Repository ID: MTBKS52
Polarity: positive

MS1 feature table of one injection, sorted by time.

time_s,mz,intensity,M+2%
950,607.588,6.4e1,-
950,525.519,4.9e1,-
950,532.478,4.4e1,-
950,680.686,2.6e1,-
950,441.318,2.4e1,-
950,627.539,2.1e1,-
950,464.413,1.3e1,-
951,498.497,4.1e1,-
951,649.651,3.1e1,-
951,675.644,2.6e1,-
951,456.447,1.9e1,-
951,383.267,1.7e1,-
951,136.019,1.2e1,-
951,141.982,5.3e1,-
951,623.612,4.6e1,-
951,690.666,4.6e1,-
951,572.506,4.4e1,-
951,688.663,3.8e1,-
951,692.688,3.2e1,-
951,492.437,2.3e1,-
951,545.477,2.1e1,-
951,100.956,1.4e1,-
952,596.602,7.1e1,-
952,146.978,4.7e1,-
952,495.462,2.3e1,-
952,585.520,2.0e1,-
952,975.546,2.0e1,-
952,525.386,1.3e1,-
952,782.562,6.7e1,-
952,589.543,3.6e1,-
952,611.614,3.1e1,-
952,625.634,2.9e1,-
952,533.471,2.6e1,-
952,706.712,2.3e1,-
952,505.438,1.8e1,-
952,162.902,1.0e1,-
953,674.640,5.6e1,-
953,546.489,5.4e1,-
953,523.496,3.7e1,-
953,486.494,3.3e1,-
